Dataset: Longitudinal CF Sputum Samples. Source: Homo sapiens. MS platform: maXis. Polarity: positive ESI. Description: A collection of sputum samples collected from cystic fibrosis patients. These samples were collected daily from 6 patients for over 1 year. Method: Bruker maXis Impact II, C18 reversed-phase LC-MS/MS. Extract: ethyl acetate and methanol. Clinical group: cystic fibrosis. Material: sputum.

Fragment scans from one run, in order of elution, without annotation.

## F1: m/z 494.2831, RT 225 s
86.1002 17
129.1046 24
141.1052 15
145.0994 100
159.0923 43
173.0928 87
186.1237 34
215.1033 15
285.1914 15
286.1764 23
300.1688 17
372.2010 31
408.2377 14
471.2716 40

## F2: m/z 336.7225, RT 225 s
112.0904 10
143.1202 11
157.1078 16
169.1062 20
186.1361 18
197.1035 32
214.1300 38
282.1941 10
299.2181 100
300.2236 13
310.1878 11
326.2288 14
327.2129 63
328.2160 11

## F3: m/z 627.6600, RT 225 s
110.0743 16
129.1034 14
136.0784 11
169.0981 14
173.1278 11
223.1552 75
251.1494 100
252.1568 14
298.1390 15
409.2083 14
499.2365 11
542.7890 12
546.2526 12
627.6597 56

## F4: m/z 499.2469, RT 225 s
120.0832 11
136.0782 32
159.0931 14
201.1224 10
215.1350 12
233.1307 9
261.1250 14
284.1366 14
408.7122 9
417.7131 100
418.2200 33
418.7173 20
450.2444 10
499.2475 44

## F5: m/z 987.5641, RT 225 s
88.0448 11
329.1794 11
472.2534 15
635.3840 12
683.3664 12
838.1168 11
861.1241 20
862.4940 13
902.5178 13
933.9727 11
984.4510 15
984.9400 13
985.5970 12
987.5595 100

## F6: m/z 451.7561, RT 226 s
86.1009 8
173.1291 100
174.1320 11
185.1017 8
201.1227 13
237.1347 10
254.1605 30
302.1686 11
351.6992 12
352.1992 7
373.2351 7
384.2007 9
401.2277 18
449.2347 5

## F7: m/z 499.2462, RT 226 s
136.0778 59
159.0947 23
229.1569 10
233.1282 13
256.1435 14
257.1507 9
261.1228 14
270.1791 9
284.1359 22
417.7119 100
418.2134 59
419.2152 10
450.2462 21
499.2455 75

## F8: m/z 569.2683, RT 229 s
118.0896 6
120.0833 8
136.0773 7
229.1171 8
235.1189 9
237.1221 100
238.1259 16
265.1163 38
382.1880 6
412.1847 7
520.9092 6
530.2393 7
530.5715 6
569.2665 7

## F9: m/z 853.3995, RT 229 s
246.1399 3
265.1192 3
647.8117 9
794.8546 3
843.1177 9
843.3674 16
843.6202 13
843.8716 9
844.1229 9
844.3707 6
844.6239 3
850.4516 3
851.8815 3
853.3979 100

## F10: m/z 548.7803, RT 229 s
120.0811 6
136.0776 28
235.1434 41
236.1478 8
256.1431 11
263.1368 28
284.1392 12
344.1795 6
408.7059 8
417.7144 100
418.2154 60
418.7209 11
438.2327 8
499.2449 11

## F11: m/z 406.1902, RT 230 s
110.0739 34
120.0829 19
136.0769 38
166.0624 12
192.1034 17
193.1003 15
207.1231 13
235.1180 48
237.1226 100
253.1269 10
303.1432 78
304.1450 14
382.1871 13
400.1958 43

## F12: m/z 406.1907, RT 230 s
110.0730 51
120.0841 23
136.0776 43
166.0632 11
174.0930 15
192.1033 12
207.1232 22
235.1191 54
237.1234 100
238.1249 16
285.1328 14
303.1436 90
382.1901 11
400.1958 24
